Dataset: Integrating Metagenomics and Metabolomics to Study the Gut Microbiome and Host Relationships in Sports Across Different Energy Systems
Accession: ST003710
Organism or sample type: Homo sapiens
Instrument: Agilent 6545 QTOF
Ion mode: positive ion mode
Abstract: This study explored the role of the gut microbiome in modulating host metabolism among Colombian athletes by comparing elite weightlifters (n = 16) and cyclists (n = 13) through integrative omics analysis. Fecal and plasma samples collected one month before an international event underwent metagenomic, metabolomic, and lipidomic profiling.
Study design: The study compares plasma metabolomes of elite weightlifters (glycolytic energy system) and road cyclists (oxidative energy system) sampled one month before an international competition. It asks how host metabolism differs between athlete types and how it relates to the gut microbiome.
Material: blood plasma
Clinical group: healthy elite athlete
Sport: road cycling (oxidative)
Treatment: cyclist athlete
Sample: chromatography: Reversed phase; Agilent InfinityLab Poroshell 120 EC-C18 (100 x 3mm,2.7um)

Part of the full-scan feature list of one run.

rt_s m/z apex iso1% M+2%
530 200.239 2.1e3 - -
530 952.717 1.8e3 - -
530 1090.057 1.7e3 - -
530 122.054 1.5e3 - -
530 1071.859 1.4e3 117 -
531 302.215 6.4e3 - -
531 207.175 4.0e3 - -
531 165.164 3.6e3 - -
531 189.164 3.2e3 - -
531 109.102 2.7e3 - -
531 285.189 2.4e3 - -
531 952.049 1.8e3 - -
531 95.086 1.5e3 - -
531 1058.302 1.5e3 112 -
531 133.102 1.3e3 - -
532 432.311 1.0e4 28 -
532 472.303 6.2e3 - -
532 1058.423 1.9e3 109 -
532 123.117 1.8e3 - -
532 1077.920 1.5e3 101 -
533 1058.678 1.9e3 - -
533 1093.810 1.9e3 - -
535 1058.545 2.9e3 - -
535 270.279 2.6e3 - -
535 718.279 2.1e3 - -
535 223.169 1.7e3 - -
535 1078.042 1.5e3 - -
535 107.086 1.3e3 - -
535 1088.439 1.3e3 - -
536 235.005 4.7e3 - -
536 332.317 3.4e3 - -
536 1083.187 2.8e3 - -
536 1082.812 2.3e3 117 -
536 1083.064 2.2e3 - -
536 223.005 1.7e3 - -
536 209.154 1.7e3 - -
536 105.070 1.7e3 - -
536 250.030 1.7e3 - -
536 1066.681 1.4e3 - -
536 436.316 1.3e3 - -
537 1067.430 1.7e3 - -
537 1083.443 1.5e3 - -
537 1067.309 1.3e3 - -
537 121.072 1.3e3 - -
538 1066.933 3.0e3 - -
538 288.254 2.2e3 - -
538 263.081 1.4e3 - -
539 1082.938 2.5e3 - -
539 1067.056 2.5e3 - -
540 366.264 3.9e3 33 -
540 272.258 2.1e3 - -
541 1067.181 2.6e3 - -
542 214.253 6.7e3 - -
542 1066.804 2.7e3 - -
542 113.963 2.0e3 - -
542 222.113 1.3e3 - -
543 412.306 6.6e3 22 -
544 209.060 8.2e3 - -
544 153.070 1.4e3 - -
544 102.055 1.3e3 - -
546 597.364 5.2e3 33 -
546 268.263 2.9e3 - -
546 72.946 1.9e3 - -
546 1086.189 1.6e3 - -
547 432.311 6.3e3 - -
547 450.322 5.1e3 - -
547 180.102 4.5e3 - -
547 472.303 2.1e3 - -
548 616.177 2.2e3 - -
548 135.117 1.4e3 - -
550 356.280 5.6e3 - -
550 106.086 5.4e3 - -
550 392.281 3.7e3 - -
550 286.274 3.5e3 - -
550 107.086 1.4e3 - -
552 388.307 7.3e3 20 -
553 285.207 6.3e3 - -
553 135.044 5.2e3 - -
553 224.128 3.9e3 16 -
553 251.128 3.1e3 - -
553 223.134 1.3e3 - -
554 262.253 9.9e3 20 -
554 378.242 4.9e3 22 -
554 153.055 2.4e3 - -
555 382.295 1.5e3 - -
556 237.113 4.5e3 - -
556 255.123 3.0e3 - -
556 311.186 2.8e3 - -
556 333.167 2.4e3 - -
556 122.054 1.5e3 - -
557 174.991 1.7e3 - -
558 304.285 6.2e3 - -
559 316.284 2.1e3 - -
559 93.984 1.4e3 - -
560 540.366 4.8e3 29 -
561 316.249 5.7e3 - -
563 461.290 3.1e3 - -
563 287.203 2.5e3 - -
564 1024.469 2.1e3 - -
564 1086.428 1.7e3 - -
564 1024.303 1.3e3 - -
565 1087.516 5.3e3 35 -
565 415.212 5.1e3 - -
565 1087.627 4.5e3 53 -
565 1023.532 4.0e3 42 -
565 119.086 3.0e3 - -
565 966.560 2.9e3 28 -
565 1088.372 2.8e3 - -
565 1090.503 1.8e3 - -
565 1023.713 1.8e3 - -
566 1087.063 9.5e3 19 -
566 1015.766 8.4e3 - -
566 1023.361 7.0e3 - -
566 1015.647 6.2e3 - -
566 1023.238 5.9e3 - -
566 1087.565 5.8e3 30 19
566 1086.878 3.8e3 - -
566 416.215 3.6e3 - -
566 437.194 3.4e3 - -
566 1022.953 2.6e3 249 -
566 258.279 2.3e3 - -
566 966.740 2.3e3 - -
566 1087.746 2.1e3 98 -
566 87.924 2.0e3 - -
566 1023.001 1.9e3 - -
566 1090.187 1.9e3 - -
566 1082.743 1.8e3 - -
566 966.801 1.5e3 - -
566 915.688 1.4e3 - -
566 1026.646 1.3e3 - -
567 1079.375 8.2e3 28 -
567 268.264 8.2e3 - -
567 1078.936 7.9e3 129 -
567 1023.417 6.0e3 - -
567 1015.708 5.7e3 20 -
567 1015.945 5.6e3 - -
567 1086.942 5.5e3 176 -
567 1023.478 5.1e3 - -
567 1087.574 4.4e3 - -
567 1023.184 4.3e3 - -
567 1016.002 4.2e3 - -
567 1079.690 3.9e3 - -
567 1023.592 3.9e3 45 29
567 1078.874 3.7e3 38 -
567 1086.814 3.2e3 51 -
567 1023.648 3.2e3 - -
567 1015.530 3.1e3 - -
567 416.213 2.7e3 - -
567 1087.692 2.2e3 108 -
567 1080.500 2.1e3 - -
567 966.338 1.8e3 116 -
567 1024.820 1.7e3 - -
567 288.155 1.6e3 - -
567 1090.560 1.6e3 - -
567 1082.805 1.5e3 - -
567 1089.817 1.5e3 84 -
567 1082.496 1.5e3 - -
567 702.342 1.4e3 - -
567 1090.801 1.4e3 - -
568 1079.002 8.6e3 79 -
568 1087.000 7.0e3 - -
568 1015.824 6.3e3 - -
568 1079.564 5.4e3 42 -
568 1015.592 4.9e3 - -
568 1079.622 4.8e3 45 -
568 1015.881 4.7e3 - -
568 1016.054 3.6e3 - -
568 1071.308 3.3e3 - -
568 357.278 3.2e3 - -
568 1078.816 3.1e3 52 38
568 1082.556 2.9e3 - -
568 959.387 2.9e3 - -
568 966.616 2.8e3 - -
568 1016.114 2.6e3 - -
568 959.337 2.5e3 - -
568 1082.435 2.3e3 - -
568 959.279 2.2e3 96 -
568 959.222 2.2e3 58 -
568 1090.748 2.1e3 - -
568 1090.625 2.1e3 - -
568 1079.752 2.1e3 108 -
568 1073.063 2.0e3 - -
568 1017.292 1.9e3 - -
568 1016.244 1.9e3 - -
568 1023.663 1.8e3 - -
568 1082.623 1.7e3 - -
568 1087.718 1.7e3 127 -
568 1008.115 1.6e3 - -
568 1072.811 1.6e3 112 -
568 1023.820 1.5e3 - -
568 1019.002 1.4e3 - -
568 959.167 1.4e3 162 -
568 1008.591 1.3e3 - -
569 1071.246 4.9e3 - -
569 1071.124 4.2e3 - -
569 1079.632 3.4e3 63 -
569 1008.232 3.1e3 - -
569 1071.622 2.5e3 - -
569 1070.992 2.3e3 99 -
569 1008.468 2.1e3 - -
